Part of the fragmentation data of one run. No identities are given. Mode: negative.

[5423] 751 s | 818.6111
    283.2645,1.00
    255.2331,0.73
    284.2680,0.38
    256.2366,0.21
    757.6410,0.09
    519.3548,0.07
    253.0931,0.06
    758.6449,0.05
    285.2709,0.05
    758.5896,0.04

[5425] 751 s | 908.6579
    908.6651,1.00
    908.8394,0.18
    908.7801,0.09
    907.6418,0.05
    909.0585,0.02
    908.4311,0.01
    909.1232,0.01
    908.5188,0.01

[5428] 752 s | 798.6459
    798.6491,1.00
    618.5847,0.28
    619.5886,0.13
    101.0242,0.04
    620.5920,0.04
    113.0240,0.03
    89.0236,0.03
    636.5969,0.03
    143.0345,0.03
    119.0344,0.03
    179.0555,0.02
    355.3215,0.02
    637.5995,0.02
    355.2642,0.01

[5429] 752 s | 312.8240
    126.9046,1.00
    255.2336,0.05
    271.0508,0.05

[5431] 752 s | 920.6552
    920.6448,1.00
    919.6227,0.11
    920.7800,0.09
    920.9522,0.03
    919.6727,0.02
    921.0556,0.02
    921.1302,0.01
    919.7858,0.01
    920.2054,0.01

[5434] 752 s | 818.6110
    283.2646,1.00
    255.2331,0.72
    284.2679,0.35
    256.2363,0.20
    757.6428,0.08
    253.0930,0.06
    519.3547,0.06
    758.6470,0.05
    758.5899,0.04
    757.5862,0.04

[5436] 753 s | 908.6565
    908.6549,1.00
    908.7798,0.06
    907.6418,0.04
    908.8452,0.03
    909.0572,0.02
    908.9508,0.02
    909.1559,0.01
    908.4639,0.01

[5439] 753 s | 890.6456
    890.6436,1.00
    798.6496,0.01

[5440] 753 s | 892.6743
    892.6753,1.00
    836.6651,0.01
    96.9596,0.01

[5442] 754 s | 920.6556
    920.6433,1.00
    96.9600,0.01

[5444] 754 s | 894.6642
    894.6629,1.00
    836.6657,0.02
    837.6700,0.01
    96.9593,0.01

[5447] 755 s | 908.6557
    908.6539,1.00
    907.6427,0.04
    908.7779,0.03
    909.0565,0.01

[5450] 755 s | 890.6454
    890.6436,1.00
    798.6475,0.01

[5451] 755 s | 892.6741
    836.6657,1.00
    96.9593,0.70

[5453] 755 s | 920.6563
    920.6436,1.00
    96.9595,0.01

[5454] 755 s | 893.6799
    836.6663,1.00
    96.9597,0.71
    837.6697,0.52
    807.5928,0.23

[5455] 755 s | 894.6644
    894.6546,1.00
    836.6665,0.03
    837.6678,0.02
    96.9594,0.01

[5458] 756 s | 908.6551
    908.6537,1.00
    907.6430,0.04
    908.7768,0.02
    908.8090,0.02
    908.8472,0.01
    908.8819,0.01
    908.9134,0.01
    908.9510,0.01

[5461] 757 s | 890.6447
    890.6434,1.00
    798.6479,0.01
    799.6517,0.01

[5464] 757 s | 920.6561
    920.6577,1.00
    920.8408,0.12
    919.6227,0.07
    920.7373,0.06
    919.6762,0.02
    921.0617,0.01
    921.1294,0.01

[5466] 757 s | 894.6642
    894.6721,1.00
    836.6638,0.03
    837.6704,0.02
    96.9596,0.01
    838.6772,0.01
    862.5530,0.01

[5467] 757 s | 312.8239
    126.9047,1.00
    255.2334,0.05

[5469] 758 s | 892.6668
    892.6756,1.00
    836.6641,0.03
    96.9598,0.02

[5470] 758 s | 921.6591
    921.6574,1.00
    920.6455,0.51
    921.7839,0.05
    920.7794,0.04
    921.9597,0.02
    922.0710,0.01
    922.0172,0.01
    921.5841,0.01
    921.0562,0.01
    921.5140,0.01
    922.1233,0.01
    921.4051,0.01
    921.2618,0.01
    921.1938,0.01

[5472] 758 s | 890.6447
    890.6425,1.00
    798.6472,0.01

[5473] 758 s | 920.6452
    920.6565,1.00
    920.8408,0.11
    919.6211,0.08
    920.7810,0.06
    919.6770,0.02
    921.0611,0.01
    921.1270,0.01

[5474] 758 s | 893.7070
    893.7059,1.00
    836.6657,0.03
    96.9594,0.02
    837.6707,0.01

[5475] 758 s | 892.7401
    892.7397,1.00
    836.6647,0.02
    96.9594,0.01

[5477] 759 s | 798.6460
    798.6491,1.00
    618.5846,0.29
    619.5881,0.15
    101.0240,0.04
    113.0242,0.04
    636.5961,0.04
    620.5933,0.04
    89.0238,0.04
    179.0559,0.03
    119.0346,0.03
    143.0346,0.03
    355.3231,0.03
    637.6003,0.02
    161.0458,0.02

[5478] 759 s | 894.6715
    836.6664,1.00
    96.9598,0.73
    837.6671,0.53

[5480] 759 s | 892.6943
    836.6662,1.00
    96.9597,0.76

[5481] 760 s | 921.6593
    921.6575,1.00
    920.6454,0.51
    921.7843,0.05
    920.7792,0.04
    922.0050,0.02
    920.9524,0.01
    921.0635,0.01
    921.5845,0.01
    921.4413,0.01
    922.1236,0.01
    921.3349,0.01
    920.5536,0.01

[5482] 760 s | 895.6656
    895.6641,1.00
    836.6654,0.02
    837.6673,0.01
    96.9595,0.01

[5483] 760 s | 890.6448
    890.6432,1.00
    798.6472,0.01
    799.6543,0.01

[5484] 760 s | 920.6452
    920.6594,1.00
    920.8408,0.12
    919.6222,0.08
    920.7368,0.06
    919.6775,0.03
    921.0617,0.01
    921.1296,0.01

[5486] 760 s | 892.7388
    892.7395,1.00
    836.6635,0.01
    96.9598,0.01

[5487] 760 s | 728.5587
    309.2806,1.00
    728.5628,0.96
    281.2491,0.64
    310.2837,0.30
    282.2523,0.14
    436.2843,0.12
    464.3159,0.07
    311.2874,0.04

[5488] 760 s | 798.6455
    798.6494,1.00
    618.5854,0.30
    619.5883,0.15
    113.0237,0.05
    636.5959,0.04
    101.0238,0.04
    89.0239,0.04
    119.0344,0.04
    620.5927,0.04
    143.0346,0.03
    179.0559,0.02
    355.3218,0.02
    637.6001,0.02
    380.3548,0.01

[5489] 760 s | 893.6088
    96.9597,1.00
    836.6688,0.76
    837.6663,0.25

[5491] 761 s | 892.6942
    892.6995,1.00
    836.6653,0.01
    96.9597,0.01

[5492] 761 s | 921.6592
    921.6576,1.00
    96.9598,0.01

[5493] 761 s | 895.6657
    895.6644,1.00
    836.6672,0.02
    837.6691,0.01
    96.9596,0.01

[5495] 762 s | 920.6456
    920.6569,1.00
    920.8410,0.11
    919.6233,0.08
    920.7811,0.06
    919.6769,0.04
    921.0620,0.01
    921.1278,0.01

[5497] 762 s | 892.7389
    892.7392,1.00
    836.6654,0.01
    96.9595,0.01

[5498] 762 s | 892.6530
    892.6473,1.00
    96.9599,0.01
    836.6658,0.01

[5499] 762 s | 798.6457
    798.6495,1.00
    618.5851,0.30
    619.5879,0.15
    89.0240,0.05
    620.5918,0.04
    636.5955,0.04
    101.0240,0.04
    113.0240,0.04
    119.0346,0.04
    179.0557,0.03
    355.3221,0.03
    143.0350,0.02
    637.6006,0.02
    161.0451,0.01

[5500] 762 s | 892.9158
    892.9154,1.00
    96.9598,0.02
    836.6646,0.02

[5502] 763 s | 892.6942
    96.9599,1.00
    836.6646,0.77

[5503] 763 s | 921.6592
    921.6575,1.00
    96.9599,0.01

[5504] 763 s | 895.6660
    895.6645,1.00
    836.6650,0.01
    837.6699,0.01

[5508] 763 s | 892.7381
    892.7381,1.00
    96.9597,0.01
    836.6632,0.01

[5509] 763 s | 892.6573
    892.6475,1.00
    96.9595,0.01
    836.6663,0.01

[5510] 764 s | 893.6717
    893.6626,1.00
    96.9598,0.01
    836.6646,0.01

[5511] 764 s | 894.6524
    894.6504,1.00
    96.9598,0.02
    836.6624,0.01
    837.6677,0.01

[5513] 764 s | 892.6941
    96.9598,1.00
    890.7189,0.75
    836.6663,0.67
    890.9943,0.61

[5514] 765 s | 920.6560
    920.6441,1.00
    860.6846,0.01
    861.6948,0.01
    96.9594,0.01

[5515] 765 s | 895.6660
    895.6645,1.00
    836.6647,0.01
    96.9592,0.01
    837.6685,0.01

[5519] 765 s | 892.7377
    892.7387,1.00
    96.9600,0.01
    891.1887,0.01

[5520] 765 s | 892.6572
    892.6472,1.00
    96.9597,0.01
    890.9830,0.01

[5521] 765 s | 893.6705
    96.9597,1.00
